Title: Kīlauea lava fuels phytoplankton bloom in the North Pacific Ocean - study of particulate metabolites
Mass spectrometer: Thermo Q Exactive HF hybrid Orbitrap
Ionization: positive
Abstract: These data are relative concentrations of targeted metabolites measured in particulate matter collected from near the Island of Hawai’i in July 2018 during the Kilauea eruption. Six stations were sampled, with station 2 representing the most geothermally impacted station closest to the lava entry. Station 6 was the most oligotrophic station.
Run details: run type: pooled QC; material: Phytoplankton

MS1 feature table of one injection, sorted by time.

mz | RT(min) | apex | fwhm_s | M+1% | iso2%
125.096 | 3.93 | 1.8e5 | 5 | - | -
107.086 | 3.93 | 1.1e5 | 5 | - | -
146.060 | 3.93 | 7.7e4 | 4 | - | -
135.081 | 3.93 | 7.4e4 | 5 | - | -
152.016 | 3.93 | 5.9e4 | 5 | - | -
152.107 | 3.93 | 5.0e4 | 4 | - | -
277.068 | 3.93 | 4.3e4 | 4 | - | -
267.102 | 3.93 | 4.0e4 | 2 | - | -
190.058 | 3.93 | 3.9e4 | 30 | - | -
173.117 | 3.93 | 3.8e4 | 10 | - | -
300.144 | 3.93 | 3.4e4 | 5 | - | -
292.026 | 3.95 | 4.8e4 | 2 | - | -
130.159 | 3.97 | 6.3e4 | 10 | - | -
99.014 | 3.97 | 5.7e4 | 10 | - | -
227.148 | 3.98 | 1.8e5 | 5 | 15 | -
114.559 | 3.98 | 3.6e4 | 14 | - | -
213.282 | 3.98 | 3.3e4 | 7 | - | -
160.030 | 4.00 | 1.1e5 | 192 | - | -
110.522 | 4.00 | 3.2e5 | 52 | - | -
162.055 | 4.00 | 5.9e4 | 4 | - | -
207.159 | 4.01 | 3.4e4 | 4 | - | -
418.247 | 4.03 | 7.0e4 | 3 | - | -
111.522 | 4.04 | 3.8e4 | 4 | - | -
99.014 | 4.05 | 7.0e4 | 3 | - | -
102.092 | 4.06 | 1.2e5 | 4 | - | -
165.071 | 4.06 | 3.2e4 | 8 | - | -
212.118 | 4.06 | 1.4e5 | 4 | - | -
214.254 | 4.07 | 8.3e4 | 8 | - | -
329.150 | 4.07 | 3.7e4 | 2 | - | -
167.126 | 4.07 | 3.4e4 | 7 | - | -
279.170 | 4.07 | 9.8e4 | 3 | - | -
111.522 | 4.07 | 5.2e4 | 3 | - | -
128.951 | 4.08 | 4.4e5 | 40 | - | -
102.092 | 4.08 | 1.1e5 | 2 | - | -
166.991 | 4.08 | 3.3e4 | 7 | - | -
174.149 | 4.09 | 5.8e4 | 3 | - | -
156.138 | 4.09 | 4.3e4 | 3 | - | -
101.981 | 4.10 | 4.4e4 | 3 | - | -
166.899 | 4.10 | 3.3e4 | 4 | - | -
99.014 | 4.12 | 4.9e4 | 3 | - | -
260.128 | 4.12 | 4.0e4 | 3 | - | -
194.059 | 4.13 | 3.5e4 | 41 | - | -
94.546 | 4.14 | 1.4e5 | 4 | - | -
115.964 | 4.14 | 1.1e5 | 52 | - | -
481.262 | 4.14 | 8.6e4 | 3 | - | -
182.067 | 4.14 | 8.1e4 | 4 | - | -
459.280 | 4.15 | 1.4e5 | 3 | - | -
504.338 | 4.15 | 6.8e4 | 3 | - | -
279.170 | 4.16 | 1.1e5 | 4 | - | -
123.049 | 4.17 | 2.7e5 | 27 | - | -
111.522 | 4.17 | 4.8e4 | 10 | - | -
94.546 | 4.18 | 1.3e5 | 8 | - | -
149.096 | 4.18 | 3.1e4 | 83 | - | -
199.997 | 4.18 | 3.5e4 | 3 | - | -
110.522 | 4.19 | 3.6e5 | 11 | - | -
213.924 | 4.21 | 1.2e5 | 5 | - | -
214.253 | 4.21 | 1.0e5 | 5 | - | -
373.245 | 4.21 | 8.8e4 | 3 | - | -
249.938 | 4.21 | 4.0e4 | 55 | - | -
111.056 | 4.21 | 3.5e4 | 72 | - | -
490.286 | 4.22 | 1.2e5 | 3 | - | -
213.283 | 4.22 | 4.6e4 | 3 | - | -
119.086 | 4.22 | 4.5e4 | 22 | - | -
214.901 | 4.22 | 4.2e4 | 6 | - | -
274.090 | 4.22 | 4.0e4 | 15 | - | -
114.559 | 4.22 | 3.2e4 | 10 | - | -
198.185 | 4.22 | 3.2e4 | 6 | - | -
111.541 | 4.24 | 2.8e5 | 42 | - | -
349.224 | 4.24 | 2.4e5 | 4 | 16 | -
195.138 | 4.24 | 3.7e4 | 123 | - | -
315.095 | 4.24 | 3.4e4 | 29 | - | -
405.135 | 4.25 | 2.3e5 | 3 | - | -
252.080 | 4.25 | 2.1e5 | 3 | - | -
382.149 | 4.25 | 1.7e5 | 3 | - | -
231.567 | 4.25 | 8.8e4 | 3 | - | -
99.014 | 4.25 | 7.0e4 | 9 | - | -
348.933 | 4.25 | 3.4e4 | 51 | - | -
134.097 | 4.25 | 3.1e4 | 23 | - | -
467.106 | 4.26 | 6.5e4 | 3 | - | -
377.146 | 4.26 | 4.3e4 | 3 | - | -
94.546 | 4.27 | 1.5e5 | 12 | - | -
214.257 | 4.27 | 6.9e4 | 7 | - | -
120.024 | 4.28 | 6.0e5 | 3 | - | -
111.985 | 4.28 | 1.6e5 | 357 | - | -
153.055 | 4.28 | 1.2e5 | 5 | - | -
95.044 | 4.30 | 2.0e5 | 6 | - | -
207.985 | 4.30 | 4.4e4 | 17 | - | -
190.058 | 4.30 | 3.9e4 | 17 | - | -
137.988 | 4.31 | 4.1e5 | 299 | - | -
189.980 | 4.31 | 1.8e5 | 12 | - | -
132.004 | 4.31 | 1.1e5 | 615 | - | -
504.265 | 4.31 | 8.5e4 | 2 | - | -
145.434 | 4.31 | 5.3e4 | 5 | - | -
317.091 | 4.31 | 4.9e4 | 13 | - | -
171.959 | 4.31 | 3.2e4 | 32 | - | -
125.071 | 4.31 | 3.1e4 | 10 | - | -
145.979 | 4.32 | 4.2e5 | 4 | - | -
147.978 | 4.32 | 1.9e5 | 4 | - | -
158.998 | 4.32 | 7.8e4 | 4 | - | -
176.992 | 4.32 | 7.0e4 | 98 | - | -
112.037 | 4.32 | 5.0e4 | 7 | - | -
90.507 | 4.32 | 4.4e4 | 22 | - | -
250.050 | 4.32 | 4.3e4 | 8 | - | -
228.232 | 4.32 | 3.8e4 | 34 | - | -
110.055 | 4.32 | 3.8e4 | 134 | - | -
190.050 | 4.32 | 3.3e4 | 25 | - | -
140.143 | 4.32 | 3.2e4 | 24 | - | -
260.001 | 4.33 | 2.3e5 | 328 | - | -
147.073 | 4.33 | 1.2e5 | 5 | - | -
146.886 | 4.33 | 9.4e4 | 6 | - | -
191.978 | 4.33 | 9.3e4 | 8 | - | -
189.065 | 4.33 | 3.8e4 | 6 | - | -
160.996 | 4.33 | 3.7e4 | 4 | - | -
312.943 | 4.33 | 3.6e4 | 58 | - | -
167.126 | 4.33 | 3.5e4 | 5 | - | -
329.040 | 4.33 | 3.3e4 | 74 | - | -
221.154 | 4.33 | 3.1e4 | 13 | - | -
110.522 | 4.34 | 3.5e5 | 4 | - | -
186.027 | 4.34 | 3.4e4 | 11 | - | -
128.071 | 4.34 | 3.3e4 | 34 | - | -
225.987 | 4.34 | 3.2e4 | 6 | - | -
103.051 | 4.34 | 3.1e4 | 76 | - | -
123.049 | 4.35 | 3.2e5 | 15 | - | -
130.008 | 4.36 | 5.6e5 | 399 | 4 | -
114.092 | 4.36 | 4.6e5 | 17 | - | -
102.092 | 4.36 | 1.3e5 | 4 | - | -
276.933 | 4.36 | 3.8e4 | 74 | - | -
124.041 | 4.37 | 2.3e5 | 8 | - | -
111.522 | 4.38 | 6.9e4 | 12 | - | -
127.967 | 4.38 | 4.6e4 | 174 | - | -
94.546 | 4.39 | 1.2e5 | 9 | - | -
100.033 | 4.39 | 3.4e4 | 39 | - | -
214.257 | 4.43 | 4.4e4 | 7 | - | -
179.107 | 4.43 | 3.5e4 | 55 | - | -
110.522 | 4.44 | 3.9e5 | 9 | - | -
549.364 | 4.44 | 5.0e4 | 2 | - | -
303.164 | 4.45 | 2.0e5 | 2 | 37 | -
589.356 | 4.45 | 1.3e5 | 2 | - | -
612.432 | 4.45 | 5.8e4 | 2 | - | -
297.897 | 4.45 | 3.3e4 | 4 | - | -
462.273 | 4.46 | 9.0e4 | 2 | - | -
170.469 | 4.47 | 6.7e4 | 65 | - | -
123.049 | 4.48 | 3.3e5 | 4 | - | -
294.155 | 4.48 | 6.2e4 | 2 | - | -
322.186 | 4.48 | 5.9e4 | 2 | - | -
213.283 | 4.48 | 3.2e4 | 10 | - | -
280.176 | 4.49 | 5.1e4 | 4 | - | -
263.149 | 4.49 | 3.4e4 | 2 | - | -
114.092 | 4.50 | 4.3e5 | 74 | - | -
283.165 | 4.50 | 5.6e4 | 4 | - | -
525.289 | 4.50 | 5.2e4 | 3 | - | -
548.365 | 4.50 | 4.4e4 | 2 | - | -
119.086 | 4.50 | 3.5e4 | 9 | - | -
94.546 | 4.51 | 1.2e5 | 6 | - | -
503.307 | 4.51 | 1.1e5 | 3 | - | -
99.014 | 4.51 | 5.8e4 | 6 | - | -
177.127 | 4.51 | 4.3e4 | 3 | - | -
120.024 | 4.53 | 4.7e5 | 3 | - | -
159.006 | 4.53 | 4.9e4 | 216 | - | -
249.154 | 4.55 | 1.8e5 | 3 | - | -
232.127 | 4.55 | 8.1e4 | 3 | - | -
94.546 | 4.56 | 1.4e5 | 9 | - | -
102.092 | 4.57 | 1.1e5 | 5 | - | -
120.024 | 4.58 | 4.7e5 | 5 | - | -
534.312 | 4.58 | 1.1e5 | 3 | - | -
117.028 | 4.58 | 3.2e4 | 10 | - | -
214.253 | 4.59 | 8.4e4 | 5 | - | -
145.073 | 4.59 | 6.1e4 | 15 | - | -
340.259 | 4.60 | 4.4e4 | 2 | - | -
330.204 | 4.60 | 3.2e4 | 7 | - | -
381.137 | 4.61 | 6.7e4 | 3 | - | -
268.881 | 4.61 | 3.6e4 | 38 | - | -
174.995 | 4.62 | 1.6e5 | 389 | - | -
354.932 | 4.62 | 3.2e4 | 22 | - | -
182.190 | 4.63 | 3.2e4 | 5 | - | -
213.282 | 4.64 | 3.4e4 | 7 | - | -
214.901 | 4.64 | 3.2e4 | 7 | - | -
120.024 | 4.65 | 4.4e5 | 4 | - | -
119.086 | 4.65 | 3.4e4 | 10 | - | -
130.522 | 4.66 | 3.4e4 | 18 | - | -
213.924 | 4.67 | 1.0e5 | 8 | - | -
101.980 | 4.67 | 1.0e5 | 9 | - | -
144.890 | 4.67 | 7.9e4 | 11 | - | -
102.088 | 4.67 | 6.8e4 | 4 | - | -
307.911 | 4.67 | 3.3e4 | 8 | - | -
99.014 | 4.68 | 5.0e4 | 7 | - | -
193.102 | 4.70 | 5.5e4 | 3 | - | -
281.222 | 4.70 | 4.0e4 | 2 | - | -
94.546 | 4.71 | 1.4e5 | 9 | - | -
167.982 | 4.71 | 5.7e4 | 221 | - | -
123.049 | 4.72 | 4.2e5 | 15 | - | -
113.108 | 4.72 | 7.5e4 | 210 | - | -
215.128 | 4.73 | 3.8e4 | 2 | - | -
124.041 | 4.74 | 2.0e5 | 7 | - | -
197.117 | 4.74 | 9.5e4 | 4 | - | -
129.555 | 4.74 | 3.3e4 | 5 | - | -
120.024 | 4.75 | 4.3e5 | 3 | - | -
166.991 | 4.76 | 4.4e4 | 7 | - | -
506.299 | 4.77 | 9.7e4 | 3 | - | -
539.379 | 4.78 | 1.4e5 | 3 | - | -
99.014 | 4.78 | 5.5e4 | 5 | - | -
547.332 | 4.78 | 5.3e4 | 2 | - | -
329.040 | 4.78 | 3.1e4 | 32 | - | -
564.359 | 4.79 | 5.1e5 | 3 | 25 | 6
119.086 | 4.79 | 4.2e4 | 7 | - | -
166.080 | 4.79 | 2.1e5 | 7 | - | -
199.133 | 4.79 | 4.0e4 | 7 | - | -
120.024 | 4.80 | 4.1e5 | 14 | - | -
94.546 | 4.80 | 1.2e5 | 6 | - | -
102.092 | 4.80 | 1.1e5 | 5 | - | -
229.164 | 4.80 | 9.3e4 | 6 | - | -
101.981 | 4.80 | 7.3e4 | 3 | - | -
213.928 | 4.81 | 7.2e4 | 4 | - | -
144.892 | 4.81 | 6.2e4 | 6 | - | -
101.985 | 4.82 | 1.0e5 | 120 | - | -
303.178 | 4.82 | 5.0e4 | 2 | - | -
109.959 | 4.82 | 4.0e4 | 12 | - | -
98.014 | 4.82 | 3.8e4 | 17 | - | -
110.522 | 4.83 | 4.6e5 | 29 | - | -
214.254 | 4.83 | 9.7e4 | 5 | - | -
145.074 | 4.83 | 9.6e4 | 6 | - | -
167.126 | 4.83 | 4.7e4 | 8 | - | -
147.074 | 4.83 | 4.4e4 | 23 | - | -
266.884 | 4.83 | 3.2e4 | 34 | - | -
99.014 | 4.84 | 5.5e4 | 9 | - | -
140.143 | 4.84 | 3.5e4 | 24 | - | -
307.911 | 4.84 | 3.4e4 | 8 | - | -
171.138 | 4.85 | 3.4e4 | 36 | - | -
214.986 | 4.85 | 3.1e4 | 10 | - | -
102.092 | 4.86 | 1.0e5 | 6 | - | -
578.338 | 4.86 | 1.0e5 | 3 | - | -
94.546 | 4.87 | 1.5e5 | 13 | - | -
95.546 | 4.87 | 3.2e4 | 18 | - | -
325.880 | 4.88 | 3.8e4 | 42 | - | -
597.421 | 4.89 | 4.1e5 | 2 | 30 | -
109.023 | 4.89 | 3.7e5 | 72 | - | -
124.041 | 4.89 | 1.8e5 | 11 | 14 | -
318.188 | 4.89 | 7.0e4 | 2 | - | -
111.522 | 4.91 | 7.7e4 | 8 | - | -
548.272 | 4.92 | 2.1e5 | 3 | 26 | -
279.207 | 4.92 | 5.2e4 | 3 | - | -
157.122 | 4.92 | 3.6e4 | 9 | - | -
166.991 | 4.93 | 4.5e4 | 13 | - | -
212.165 | 4.94 | 9.8e4 | 3 | - | -
136.103 | 4.95 | 1.5e5 | 5 | - | -
144.890 | 4.95 | 9.5e4 | 5 | - | -
198.129 | 4.95 | 6.7e4 | 5 | - | -
237.083 | 4.95 | 5.8e4 | 4 | - | -
226.160 | 4.95 | 5.7e4 | 5 | - | -
109.959 | 4.95 | 4.6e4 | 16 | - | -
310.103 | 4.95 | 4.5e4 | 3 | - | -
280.075 | 4.95 | 4.3e4 | 4 | - | -
146.886 | 4.95 | 4.1e4 | 16 | - | -
122.476 | 4.95 | 3.4e4 | 15 | - | -
306.081 | 4.96 | 4.9e5 | 4 | 24 | -
301.102 | 4.96 | 2.0e5 | 4 | 28 | -
160.060 | 4.96 | 1.7e5 | 4 | 19 | -
122.089 | 4.96 | 1.3e5 | 4 | - | -
163.579 | 4.96 | 1.2e5 | 4 | - | -
317.075 | 4.96 | 1.1e5 | 4 | - | -
333.119 | 4.96 | 8.3e4 | 4 | - | -
277.056 | 4.96 | 7.6e4 | 3 | - | -
440.170 | 4.96 | 6.5e4 | 3 | - | -
101.981 | 4.96 | 5.8e4 | 5 | - | -
152.071 | 4.96 | 5.4e4 | 5 | - | -
290.104 | 4.96 | 5.2e4 | 2 | - | -
390.033 | 4.96 | 5.1e4 | 4 | - | -
143.066 | 4.96 | 5.0e4 | 4 | - | -
213.928 | 4.96 | 4.9e4 | 6 | - | -
380.025 | 4.96 | 4.9e4 | 4 | - | -
159.041 | 4.96 | 4.9e4 | 3 | - | -
285.125 | 4.96 | 4.5e4 | 4 | - | -
203.084 | 4.96 | 3.9e4 | 3 | - | -
318.034 | 4.96 | 3.8e4 | 4 | - | -
441.175 | 4.96 | 3.5e4 | 2 | - | -
265.054 | 4.96 | 3.5e5 | 4 | 23 | -
151.091 | 4.96 | 2.2e5 | 4 | - | -
296.052 | 4.96 | 1.9e5 | 4 | 26 | 37
342.129 | 4.96 | 1.1e5 | 4 | - | -
171.065 | 4.96 | 9.0e4 | 4 | - | -
132.078 | 4.96 | 7.3e4 | 4 | - | -
292.092 | 4.96 | 6.1e4 | 4 | - | -
358.043 | 4.96 | 5.5e4 | 4 | - | -
130.542 | 4.96 | 4.8e4 | 2 | - | -
300.096 | 4.96 | 4.3e4 | 4 | - | -
123.097 | 4.96 | 4.2e4 | 2 | - | -
328.063 | 4.96 | 4.0e4 | 4 | - | -
175.117 | 4.96 | 3.9e4 | 2 | - | -
139.104 | 4.96 | 3.8e4 | 16 | - | -
137.112 | 4.96 | 3.7e4 | 4 | - | -
380.004 | 4.96 | 3.5e4 | 4 | - | -
95.044 | 4.97 | 2.4e5 | 52 | - | -
101.980 | 4.97 | 1.3e5 | 6 | - | -
102.088 | 4.97 | 1.2e5 | 17 | - | -
213.924 | 4.97 | 1.1e5 | 6 | - | -
150.551 | 4.97 | 9.2e4 | 4 | - | -
166.899 | 4.97 | 5.3e4 | 16 | - | -
110.081 | 4.97 | 3.9e4 | 23 | - | -
305.075 | 4.97 | 3.7e4 | 4 | - | -
595.405 | 4.99 | 9.5e4 | 2 | - | -
173.078 | 4.99 | 6.2e4 | 126 | - | -
608.386 | 5.00 | 2.8e5 | 3 | 29 | -
313.155 | 5.00 | 7.0e4 | 3 | - | -
99.014 | 5.00 | 4.3e4 | 5 | - | -
124.041 | 5.01 | 1.8e5 | 5 | - | -
119.086 | 5.01 | 3.4e4 | 9 | - | -
214.901 | 5.01 | 3.2e4 | 6 | - | -
213.283 | 5.01 | 3.1e4 | 11 | - | -
550.326 | 5.02 | 8.1e4 | 2 | - | -
94.546 | 5.04 | 1.7e5 | 13 | - | -
202.003 | 5.04 | 3.1e4 | 6 | - | -
263.111 | 5.05 | 3.7e4 | 3 | - | -
309.227 | 5.07 | 4.0e4 | 6 | - | -
153.055 | 5.07 | 3.2e4 | 27 | - | -
622.365 | 5.08 | 6.6e4 | 2 | - | -
249.154 | 5.10 | 5.9e4 | 2 | - | -
111.092 | 5.11 | 1.4e5 | 2 | - | -
244.024 | 5.11 | 4.5e4 | 32 | - | -
138.931 | 5.11 | 3.2e4 | 7 | - | -
207.985 | 5.12 | 3.8e4 | 72 | - | -
124.041 | 5.13 | 1.9e5 | 9 | - | -
245.138 | 5.13 | 1.7e5 | 2 | - | -
227.128 | 5.13 | 1.0e5 | 3 | - | -
285.131 | 5.13 | 3.5e4 | 2 | - | -
280.176 | 5.13 | 4.6e4 | 2 | - | -
312.943 | 5.13 | 3.3e4 | 19 | - | -
214.986 | 5.15 | 3.3e4 | 9 | - | -
195.081 | 5.16 | 2.4e5 | 6 | - | -
309.112 | 5.16 | 1.1e5 | 4 | - | -
155.060 | 5.16 | 9.0e4 | 4 | - | -
189.112 | 5.16 | 7.9e4 | 4 | - | -
111.522 | 5.16 | 6.2e4 | 14 | - | -
99.014 | 5.16 | 5.6e4 | 8 | - | -
252.109 | 5.16 | 3.7e4 | 8 | - | -
268.086 | 5.16 | 1.1e5 | 4 | - | -
175.573 | 5.16 | 8.9e4 | 3 | - | -
171.102 | 5.16 | 8.5e4 | 4 | - | -
221.060 | 5.16 | 6.6e4 | 4 | - | -
109.023 | 5.17 | 3.7e5 | 24 | - | -
284.058 | 5.17 | 4.0e4 | 2 | - | -
471.354 | 5.17 | 3.5e4 | 4 | - | -
318.191 | 5.17 | 3.4e4 | 18 | - | -
119.086 | 5.17 | 3.1e4 | 8 | - | -
110.522 | 5.18 | 4.6e5 | 14 | - | -
101.980 | 5.18 | 1.1e5 | 9 | - | -
245.936 | 5.19 | 3.5e4 | 72 | - | -
335.223 | 5.20 | 5.1e4 | 3 | - | -
652.412 | 5.21 | 1.1e5 | 3 | - | -
99.513 | 5.22 | 4.1e4 | 24 | - | -
390.248 | 5.22 | 3.6e4 | 5 | - | -
334.186 | 5.22 | 3.1e4 | 11 | - | -
94.546 | 5.23 | 1.4e5 | 12 | - | -
594.352 | 5.23 | 7.2e4 | 2 | - | -
95.050 | 5.25 | 6.8e5 | 6 | - | -
166.899 | 5.25 | 4.4e4 | 19 | - | -
109.960 | 5.25 | 3.5e4 | 7 | - | -
122.476 | 5.25 | 3.4e4 | 7 | - | -
138.932 | 5.25 | 3.2e4 | 17 | - | -
276.989 | 5.25 | 3.1e4 | 33 | - | -
161.096 | 5.26 | 3.3e4 | 33 | - | -
110.522 | 5.28 | 4.3e5 | 2 | - | -
666.390 | 5.29 | 3.9e4 | 2 | - | -
119.086 | 5.29 | 3.4e4 | 3 | - | -
124.041 | 5.29 | 1.7e5 | 5 | - | -
418.176 | 5.29 | 6.4e4 | 5 | - | -
184.133 | 5.31 | 1.3e5 | 3 | - | -
202.144 | 5.31 | 1.1e5 | 3 | - | -
102.092 | 5.31 | 9.8e4 | 16 | - | -
156.138 | 5.31 | 3.7e4 | 3 | - | -
120.024 | 5.32 | 3.2e5 | 2 | - | -
416.175 | 5.32 | 3.2e4 | 2 | - | -
95.050 | 5.33 | 6.5e5 | 7 | - | -
193.122 | 5.33 | 3.3e4 | 4 | - | -
99.014 | 5.33 | 4.3e4 | 5 | - | -
119.086 | 5.33 | 3.5e4 | 3 | - | -
233.079 | 5.34 | 1.4e5 | 4 | - | -
105.034 | 5.34 | 6.9e4 | 3 | - | -
150.085 | 5.34 | 4.4e4 | 4 | - | -
165.071 | 5.34 | 3.3e4 | 13 | - | -
149.060 | 5.35 | 2.8e5 | 3 | 10 | -
211.097 | 5.35 | 1.2e5 | 3 | - | -
157.122 | 5.35 | 4.6e4 | 8 | - | -
123.551 | 5.36 | 3.8e4 | 19 | - | -
357.236 | 5.37 | 7.4e4 | 3 | - | -
348.722 | 5.38 | 4.0e4 | 3 | - | -
145.075 | 5.38 | 3.7e4 | 7 | - | -
167.127 | 5.39 | 4.2e4 | 6 | - | -
124.041 | 5.40 | 1.7e5 | 7 | - | -
317.150 | 5.40 | 4.6e4 | 4 | - | -
119.086 | 5.40 | 3.4e4 | 5 | - | -
110.522 | 5.41 | 4.5e5 | 10 | - | -
102.088 | 5.41 | 9.9e4 | 4 | - | -
101.981 | 5.41 | 5.9e4 | 3 | - | -
463.230 | 5.41 | 5.8e4 | 2 | - | -
214.255 | 5.41 | 5.8e4 | 4 | - | -
145.073 | 5.41 | 4.8e4 | 5 | - | -
110.081 | 5.41 | 3.1e4 | 5 | - | -
122.618 | 5.41 | 3.1e4 | 5 | - | -
151.091 | 5.42 | 1.3e5 | 4 | - | -
143.048 | 5.43 | 5.4e4 | 39 | - | -
